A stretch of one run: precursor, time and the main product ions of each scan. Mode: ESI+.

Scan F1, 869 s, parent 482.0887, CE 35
Product m/z|Abundance [%]
283.126|19
301.115|19
320.157|48
367.295|30
384.922|34
423.335|14
459.367|18
462.662|33
464.009|100
465.024|71

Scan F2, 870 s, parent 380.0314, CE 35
Product m/z|Abundance [%]
311.953|100

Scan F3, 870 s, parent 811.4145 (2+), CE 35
Product m/z|Abundance [%]
666.521|9
680.195|51
681.019|12
722.814|11
736.707|100
737.447|25
788.267|15
794.072|8
1164.543|12
1165.518|16

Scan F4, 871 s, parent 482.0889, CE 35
Product m/z|Abundance [%]
320.384|37
328.653|19
333.859|14
367.215|11
374.957|16
385.004|100
443.951|17
464.366|34
465.368|39
472.825|13

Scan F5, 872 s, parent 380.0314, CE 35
Product m/z|Abundance [%]
311.927|100

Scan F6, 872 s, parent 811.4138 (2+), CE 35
Product m/z|Abundance [%]
666.110|12
680.079|52
680.916|9
722.636|13
736.621|100
737.444|18
788.175|19
793.532|8
1164.527|15
1165.533|13

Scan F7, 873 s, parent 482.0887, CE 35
Product m/z|Abundance [%]
235.273|9
253.179|12
259.301|13
320.086|100
384.956|85
421.813|12
452.070|14
464.361|70
465.177|21
473.082|29

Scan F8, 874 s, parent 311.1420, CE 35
Product m/z|Abundance [%]
120.181|6
146.076|2
166.076|100

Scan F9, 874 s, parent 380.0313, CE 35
Product m/z|Abundance [%]
311.940|100

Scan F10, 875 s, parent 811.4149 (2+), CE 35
Product m/z|Abundance [%]
666.169|15
679.964|23
680.582|35
722.892|18
736.699|100
737.471|27
788.199|17
793.595|12
1164.540|12
1165.573|16

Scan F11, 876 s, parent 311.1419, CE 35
Product m/z|Abundance [%]
120.194|6
146.182|3
166.183|100

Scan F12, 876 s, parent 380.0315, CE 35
Product m/z|Abundance [%]
311.904|100

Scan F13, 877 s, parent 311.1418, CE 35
Product m/z|Abundance [%]
120.078|5
146.155|2
166.080|100

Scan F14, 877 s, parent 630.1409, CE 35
Product m/z|Abundance [%]
223.212|62
385.013|100
428.134|48
464.511|52
465.160|32
467.795|36
510.607|29
555.557|70
573.301|35
611.103|85

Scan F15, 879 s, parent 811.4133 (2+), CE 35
Product m/z|Abundance [%]
666.073|13
680.132|65
680.979|13
723.018|13
736.289|56
737.048|100
788.220|23
794.150|9
1164.534|20
1165.517|17

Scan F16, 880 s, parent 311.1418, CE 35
Product m/z|Abundance [%]
120.122|6
146.142|2
166.078|100

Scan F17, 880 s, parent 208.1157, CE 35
Product m/z|Abundance [%]
133.053|27
138.046|15
151.074|48
162.038|11
166.887|100
180.200|16
185.062|23
188.009|32
190.109|79
190.923|14

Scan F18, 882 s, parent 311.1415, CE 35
Product m/z|Abundance [%]
120.150|6
146.081|2
166.096|100
182.221|3

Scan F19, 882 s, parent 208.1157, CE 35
Product m/z|Abundance [%]
133.050|34
138.152|35
146.115|19
151.046|39
152.120|57
161.832|21
165.972|19
167.016|100
185.002|20
190.077|73

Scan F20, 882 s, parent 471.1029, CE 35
Product m/z|Abundance [%]
179.059|9
199.217|3
256.121|4
267.080|9
274.063|4
308.083|28
325.111|6
342.015|100
396.117|69
453.010|29

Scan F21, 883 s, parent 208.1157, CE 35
Product m/z|Abundance [%]
134.118|49
138.166|39
149.017|9
151.173|54
152.180|66
166.149|17
167.021|100
184.926|19
190.153|53
191.101|20

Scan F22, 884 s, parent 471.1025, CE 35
Product m/z|Abundance [%]
179.143|10
199.217|5
256.204|7
267.184|11
272.106|5
308.182|32
325.066|10
342.054|100
396.025|78
453.010|27

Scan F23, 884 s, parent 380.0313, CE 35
Product m/z|Abundance [%]
311.921|100

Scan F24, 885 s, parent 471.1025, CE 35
Product m/z|Abundance [%]
162.104|6
179.103|6
199.047|6
256.200|7
266.967|11
274.115|10
308.151|26
342.001|100
396.121|83
453.157|21

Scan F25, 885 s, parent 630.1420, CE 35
Product m/z|Abundance [%]
375.139|43
384.843|100
419.321|17
464.923|63
501.286|17
546.870|37
560.754|52
602.287|19
610.364|24
615.614|17

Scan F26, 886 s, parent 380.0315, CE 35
Product m/z|Abundance [%]
311.987|100

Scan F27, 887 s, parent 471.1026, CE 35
Product m/z|Abundance [%]
179.169|8
256.093|4
267.032|7
274.000|4
308.112|30
325.177|6
342.040|100
396.133|61
407.151|3
453.112|20

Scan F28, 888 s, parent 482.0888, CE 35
Product m/z|Abundance [%]
270.140|14
301.836|24
319.870|63
385.028|100
396.184|50
421.396|17
440.873|26
464.178|86
465.054|83
473.124|69

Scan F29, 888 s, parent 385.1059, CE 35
Product m/z|Abundance [%]
146.192|9
223.069|100
352.036|4
367.049|6

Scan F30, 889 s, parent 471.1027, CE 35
Product m/z|Abundance [%]
179.120|9
267.034|9
274.119|5
278.186|4
308.048|30
324.895|7
342.023|100
396.031|77
407.229|4
453.128|26

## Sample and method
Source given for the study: Brassica oleracea var. capitata
Instrument: LTQ-FT (Thermo Fisher Scientific)
This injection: tissue: leaf; organism: Brassica oleracea var. capitata; cultivar: Satsuki Jouou
Title: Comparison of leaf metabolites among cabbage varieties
